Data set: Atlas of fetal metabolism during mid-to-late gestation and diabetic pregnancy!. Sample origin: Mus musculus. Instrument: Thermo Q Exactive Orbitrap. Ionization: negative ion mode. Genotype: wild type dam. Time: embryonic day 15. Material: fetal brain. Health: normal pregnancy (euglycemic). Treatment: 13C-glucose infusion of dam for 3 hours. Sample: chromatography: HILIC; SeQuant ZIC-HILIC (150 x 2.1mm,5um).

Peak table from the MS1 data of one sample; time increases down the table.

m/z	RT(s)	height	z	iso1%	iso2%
161.055	466	3.0e4	-	-	-
148.003	469	1.6e5	-	-	-
96.977	469	1.5e5	-	-	-
148.056	469	1.4e5	-	-	-
147.001	469	1.4e5	-	-	-
361.100	469	1.1e5	-	-	-
147.096	469	9.3e4	-	-	-
146.033	469	9.1e4	-	-	-
169.029	469	8.9e4	-	-	-
294.101	469	8.4e4	-	-	-
204.050	469	7.8e4	-	-	-
363.107	469	5.8e4	-	-	-
177.031	469	5.6e4	-	-	-
148.026	469	5.3e4	-	-	-
362.103	469	5.1e4	-	-	-
149.006	469	5.0e4	-	-	-
316.083	469	4.6e4	-	-	-
149.033	469	4.4e4	-	-	-
278.051	469	4.3e4	-	-	-
147.073	469	4.1e4	-	-	-
236.029	469	3.8e4	-	-	-
182.929	469	2.8e4	-	-	-
157.086	469	2.6e4	-	-	-
168.026	472	2.3e5	-	-	-
105.064	472	1.7e5	-	-	-
244.068	472	1.6e5	-	-	-
247.092	472	1.3e5	-	-	-
96.993	472	1.0e5	-	-	-
244.156	472	9.6e4	-	-	-
295.104	472	9.6e4	-	-	-
293.098	472	9.5e4	-	-	-
180.951	472	9.2e4	-	-	-
317.086	472	8.1e4	-	-	-
351.093	472	7.2e4	-	-	-
296.108	472	6.6e4	-	-	-
544.165	472	6.3e4	-	-	-
357.132	472	6.2e4	-	-	-
152.001	472	5.7e4	-	-	-
167.033	472	5.4e4	-	-	-
244.110	472	5.4e4	-	-	-
266.040	472	4.5e4	-	-	-
102.064	472	4.1e4	-	-	-
140.070	472	4.0e4	-	-	-
102.043	472	3.4e4	-	-	-
243.074	472	3.0e4	-	-	-
72.008	472	2.6e4	-	-	-
152.034	472	2.1e4	-	-	-
148.045	475	2.0e5	-	-	-
98.972	475	1.6e5	-	-	-
174.010	475	1.4e5	-	-	-
146.021	475	1.3e5	-	-	-
226.047	475	1.2e5	-	-	-
154.026	475	1.2e5	-	-	-
661.235	475	1.2e5	1	68	57
659.228	475	1.2e5	-	-	-
548.188	475	1.1e5	-	-	-
146.031	475	1.0e5	-	-	-
245.055	475	9.8e4	-	-	-
476.163	475	9.6e4	-	-	-
477.166	475	9.5e4	-	-	-
478.170	475	9.0e4	-	-	-
660.232	475	8.5e4	-	-	-
242.078	475	8.3e4	-	-	-
695.241	475	8.1e4	-	-	-
294.050	475	7.8e4	-	-	-
512.175	475	6.8e4	-	-	-
844.299	475	6.6e4	-	-	-
146.054	475	6.6e4	-	-	-
209.068	475	5.6e4	-	-	-
480.176	475	5.4e4	-	-	-
250.092	475	5.0e4	-	-	-
697.247	475	4.9e4	-	-	-
287.100	475	4.7e4	-	-	-
132.055	475	4.6e4	-	-	-
337.127	475	4.4e4	-	-	-
423.028	475	4.1e4	-	-	-
130.086	475	4.1e4	-	-	-
148.063	475	4.0e4	-	-	-
308.062	475	3.6e4	-	-	-
118.950	475	3.4e4	-	-	-
244.098	478	2.1e5	-	-	-
145.998	478	1.8e5	-	-	-
343.089	478	1.3e5	-	-	-
148.100	478	1.2e5	-	-	-
244.161	478	1.1e5	-	-	-
479.172	478	5.9e4	-	-	-
353.099	478	4.2e4	-	-	-
154.086	478	4.1e4	-	-	-
94.991	478	4.1e4	-	-	-
138.979	478	3.5e4	-	-	-
410.025	478	2.9e4	-	-	-
304.114	478	2.9e4	-	-	-
96.957	481	1.9e5	-	-	-
174.006	481	1.8e5	-	-	-
132.011	481	1.5e5	-	-	-
182.987	481	1.2e5	-	-	-
182.954	481	9.1e4	-	-	-
96.963	481	8.0e4	-	-	-
96.980	481	7.1e4	-	-	-
357.153	481	7.0e4	-	-	-
343.125	481	6.5e4	-	-	-
96.943	481	6.1e4	-	-	-
115.038	481	5.2e4	-	-	-
162.076	481	4.1e4	-	-	-
93.033	481	2.8e4	-	-	-
91.038	481	2.5e4	-	-	-
303.071	481	2.5e4	-	-	-
86.023	481	2.0e4	-	-	-
357.105	484	2.2e5	1	19	-
272.053	484	1.2e5	-	-	-
132.033	484	9.1e4	-	-	-
131.988	484	8.4e4	-	-	-
382.099	484	6.9e4	-	-	-
142.049	484	6.4e4	-	-	-
213.016	484	3.5e4	-	-	-
392.095	484	3.2e4	-	-	-
134.052	484	3.0e4	-	-	-
134.018	484	2.8e4	-	-	-
324.056	484	2.3e4	-	-	-
132.991	484	2.3e4	-	-	-
132.007	484	2.2e4	-	-	-
174.054	487	1.6e5	-	-	-
71.012	487	9.4e4	-	-	-
304.077	487	9.2e4	-	-	-
283.097	487	6.5e4	-	-	-
532.152	487	5.7e4	-	-	-
371.069	487	5.1e4	-	-	-
243.097	487	4.4e4	-	-	-
247.038	487	4.0e4	-	-	-
171.101	487	3.2e4	-	-	-
326.109	487	2.9e4	-	-	-
90.045	487	2.9e4	-	-	-
105.934	487	2.3e4	-	-	-
196.021	491	1.1e5	-	-	-
131.033	491	9.5e4	-	-	-
397.128	491	8.3e4	-	-	-
329.059	491	7.1e4	-	-	-
236.076	491	6.6e4	-	-	-
662.145	491	4.2e4	-	-	-
401.014	491	4.1e4	-	-	-
374.084	491	3.8e4	-	-	-
268.085	491	3.2e4	-	-	-
296.081	491	3.1e4	-	-	-
246.960	491	2.9e4	-	-	-
343.116	491	2.2e4	-	-	-
166.065	491	1.8e4	-	-	-
94.954	491	1.7e4	-	-	-
381.201	491	1.6e4	-	-	-
306.049	493	1.2e5	-	-	-
354.071	493	1.1e5	-	-	-
159.028	493	9.3e4	-	-	-
154.011	493	9.0e4	-	-	-
191.047	493	6.3e4	-	-	-
171.029	493	5.4e4	-	-	-
620.135	493	5.3e4	-	-	-
191.009	493	4.8e4	-	-	-
318.058	493	4.2e4	-	-	-
670.164	493	3.3e4	-	-	-
269.088	493	3.1e4	-	-	-
116.045	493	2.7e4	-	-	-
304.060	493	2.6e4	-	-	-
208.045	493	2.4e4	-	-	-
155.014	493	2.1e4	-	-	-
110.023	493	1.7e4	-	-	-
349.063	497	1.9e5	-	-	-
305.046	497	1.3e5	-	-	-
162.039	497	1.2e5	-	-	-
274.103	497	1.2e5	1	24	-
307.053	497	9.7e4	-	-	-
659.111	497	7.4e4	-	-	-
549.098	497	7.0e4	-	-	-
558.062	497	6.4e4	-	-	-
190.989	497	6.3e4	-	-	-
162.021	497	5.4e4	-	-	-
206.011	497	5.1e4	-	-	-
190.949	497	4.4e4	-	-	-
184.932	497	4.0e4	-	-	-
172.957	497	3.5e4	-	-	-
218.029	497	3.1e4	-	-	-
129.002	497	2.9e4	-	-	-
128.979	497	2.4e4	-	-	-
346.029	500	1.4e5	-	-	-
229.010	500	1.4e5	-	-	-
192.987	500	1.0e5	-	-	-
203.066	500	9.9e4	-	-	-
182.954	500	9.3e4	-	-	-
248.983	500	7.9e4	-	-	-
409.041	500	7.5e4	-	-	-
171.065	500	6.3e4	-	-	-
260.022	500	5.0e4	-	-	-
341.107	500	4.9e4	-	-	-
194.011	500	4.8e4	-	-	-
355.050	500	3.2e4	-	-	-
184.989	500	3.1e4	-	-	-
144.029	500	2.3e4	-	-	-
224.022	503	9.7e4	-	-	-
427.051	503	8.3e4	-	-	-
229.082	503	7.5e4	-	-	-
390.980	503	5.4e4	-	-	-
498.051	503	5.3e4	-	-	-
498.074	503	5.0e4	-	-	-
225.026	503	4.4e4	-	-	-
337.040	503	4.1e4	-	-	-
385.050	503	4.0e4	-	-	-
294.992	503	3.6e4	-	-	-
144.005	503	3.5e4	-	-	-
209.062	503	3.0e4	-	-	-
226.029	503	2.9e4	-	-	-
372.969	503	2.9e4	-	-	-
129.034	503	2.7e4	-	-	-
382.994	503	2.7e4	-	-	-
74.992	503	2.4e4	-	-	-
117.054	503	2.1e4	-	-	-
258.037	506	2.3e5	-	-	-
232.009	506	1.3e5	-	-	-
326.037	506	1.2e5	-	-	-
628.054	506	1.1e5	-	-	-
362.030	506	1.0e5	-	-	-
302.995	506	9.2e4	-	-	-
328.044	506	8.5e4	-	-	-
327.041	506	7.0e4	-	-	-
313.003	506	6.4e4	-	-	-
319.042	506	5.1e4	-	-	-
345.009	506	5.0e4	-	-	-
184.966	506	4.9e4	-	-	-
160.023	506	4.6e4	-	-	-
393.093	506	4.1e4	-	-	-
151.991	506	4.0e4	-	-	-
401.004	506	3.3e4	-	-	-
789.137	506	2.6e4	-	-	-
100.021	506	1.6e4	-	-	-
171.040	509	1.7e5	-	-	-
166.013	509	1.6e5	-	-	-
379.027	509	1.5e5	1	19	-
817.107	509	9.2e4	-	-	-
253.012	509	9.0e4	-	-	-
120.979	509	8.9e4	-	-	-
189.050	509	8.7e4	-	-	-
130.061	509	7.9e4	-	-	-
305.542	509	6.4e4	-	-	-
279.035	509	5.3e4	-	-	-
111.018	509	4.9e4	-	-	-
211.024	509	4.5e4	-	-	-
305.040	509	4.4e4	-	-	-
531.048	509	4.3e4	-	-	-
280.022	509	4.2e4	-	-	-
616.147	509	3.4e4	-	-	-
117.031	509	3.4e4	-	-	-
207.050	509	3.1e4	-	-	-
430.034	512	1.5e5	-	-	-
73.028	512	1.5e5	-	-	-
431.037	512	1.4e5	-	-	-
448.003	512	1.4e5	-	-	-
99.007	512	1.4e5	-	-	-
253.049	512	1.4e5	-	-	-
150.038	512	1.2e5	-	-	-
361.016	512	1.1e5	-	-	-
853.048	512	9.8e4	-	-	-
168.989	512	9.2e4	-	-	-
503.997	512	8.8e4	-	-	-
447.989	512	7.7e4	-	-	-
117.004	512	5.3e4	-	-	-
426.253	512	4.2e4	-	-	-
131.024	512	4.1e4	-	-	-
312.024	512	3.5e4	-	-	-
117.051	512	3.4e4	-	-	-
75.035	512	3.2e4	-	-	-
209.995	512	3.1e4	-	-	-
339.056	512	3.0e4	-	-	-
191.996	512	2.8e4	-	-	-
171.999	512	2.7e4	-	-	-
164.954	512	2.6e4	-	-	-
306.066	512	2.6e4	-	-	-
178.071	512	2.5e4	-	-	-
351.046	515	1.8e5	-	-	-
290.967	515	1.7e5	-	-	-
464.046	515	1.5e5	-	-	-
212.506	515	1.1e5	-	-	-
426.051	515	1.0e5	-	-	-
400.054	515	8.1e4	-	-	-
286.032	515	7.4e4	-	-	-
146.026	515	6.7e4	-	-	-
589.022	515	5.7e4	-	-	-
404.058	515	5.1e4	-	-	-
248.068	515	5.0e4	-	-	-
74.031	515	4.9e4	-	-	-
730.038	515	4.2e4	-	-	-
106.506	515	3.5e4	-	-	-
94.991	515	3.0e4	-	-	-
100.011	515	2.7e4	-	-	-
184.953	515	2.6e4	-	-	-
159.065	515	1.9e4	-	-	-
128.070	515	1.5e4	-	-	-
567.039	519	2.3e5	1	17	-
398.129	519	1.7e5	1	15	-
708.058	519	1.6e5	1	26	-
140.055	519	1.4e5	-	-	-
849.076	519	1.1e5	-	-	-
492.064	519	8.1e4	-	-	-
202.071	519	6.6e4	-	-	-
323.076	519	6.1e4	-	-	-
140.002	519	6.0e4	-	-	-
151.042	519	5.1e4	-	-	-
192.012	519	5.0e4	-	-	-
247.064	519	3.9e4	-	-	-
116.984	519	3.4e4	-	-	-
146.981	519	3.2e4	-	-	-
236.076	519	3.1e4	-	-	-
871.056	519	2.9e4	-	-	-
158.081	519	2.1e4	-	-	-
213.077	519	1.9e4	-	-	-
89.041	519	1.8e4	-	-	-
140.016	522	2.1e5	-	-	-
223.993	522	7.4e4	-	-	-
260.088	522	7.2e4	-	-	-
233.077	522	7.1e4	-	-	-
140.020	522	6.0e4	-	-	-
467.089	522	5.5e4	-	-	-
139.997	522	5.0e4	-	-	-
990.096	522	5.0e4	-	-	-
179.996	522	4.7e4	-	-	-
308.061	522	4.6e4	-	-	-
195.968	522	4.6e4	-	-	-
276.082	522	4.0e4	-	-	-
447.093	522	3.4e4	-	-	-
136.990	522	2.6e4	-	-	-
464.095	522	2.5e4	-	-	-
254.052	522	2.2e4	-	-	-
704.085	525	2.3e5	-	-	-
563.066	525	2.3e5	-	-	-
161.992	525	2.2e5	-	-	-
444.030	525	2.1e5	-	-	-
845.104	525	1.7e5	-	-	-
141.007	525	1.4e5	-	-	-
340.996	525	1.2e5	-	-	-
167.996	525	1.2e5	-	-	-
351.098	525	1.1e5	-	-	-
182.934	525	1.1e5	-	-	-
182.988	525	9.6e4	-	-	-
585.050	525	8.9e4	-	-	-
292.066	525	8.4e4	-	-	-
295.080	525	5.6e4	-	-	-
201.050	525	4.3e4	-	-	-
172.024	525	4.0e4	-	-	-
179.990	525	4.0e4	-	-	-
317.145	525	3.2e4	-	-	-
78.950	525	3.0e4	-	-	-
248.076	525	2.8e4	-	-	-
93.033	525	2.3e4	-	-	-
190.034	528	1.4e5	-	-	-
219.061	528	1.4e5	-	-	-
103.030	528	1.3e5	-	-	-
219.977	528	1.2e5	-	-	-
217.988	528	1.1e5	-	-	-
149.026	528	9.1e4	-	-	-
163.023	528	8.6e4	-	-	-
139.999	528	8.3e4	-	-	-
407.105	528	7.8e4	-	-	-
303.093	528	7.8e4	-	-	-
140.022	528	7.3e4	-	-	-
180.003	528	6.7e4	-	-	-
246.072	528	6.1e4	-	-	-
274.140	528	5.9e4	-	-	-
161.007	528	5.4e4	-	-	-
448.111	528	4.5e4	-	-	-
104.033	528	4.3e4	-	-	-
182.996	528	3.8e4	-	-	-
350.048	528	2.6e4	-	-	-
318.977	528	2.4e4	-	-	-
118.997	528	2.2e4	-	-	-
194.029	528	2.1e4	-	-	-
177.966	528	1.8e4	-	-	-
249.148	528	1.7e4	-	-	-
379.006	531	2.2e5	-	-	-
139.965	531	1.8e5	-	-	-
221.059	531	1.4e5	-	-	-
297.954	531	1.3e5	-	-	-
400.988	531	1.1e5	-	-	-
139.988	531	8.0e4	-	-	-
240.017	531	6.0e4	-	-	-
463.062	531	5.9e4	-	-	-
210.032	531	3.2e4	-	-	-
182.929	531	3.1e4	-	-	-
231.026	531	2.8e4	-	-	-
220.145	531	2.2e4	-	-	-
224.082	531	2.0e4	-	-	-
259.970	534	1.4e5	-	-	-
287.994	534	9.5e4	-	-	-
476.982	534	9.5e4	-	-	-
96.975	534	9.1e4	-	-	-
364.064	534	8.3e4	-	-	-
284.007	534	6.0e4	-	-	-
319.035	534	4.2e4	-	-	-
336.069	534	3.8e4	-	-	-
421.004	534	3.7e4	-	-	-
78.965	534	3.1e4	-	-	-
182.980	534	2.8e4	-	-	-
96.958	537	2.2e5	-	-	-
433.941	537	2.1e5	-	-	-
523.996	537	2.0e5	-	-	-
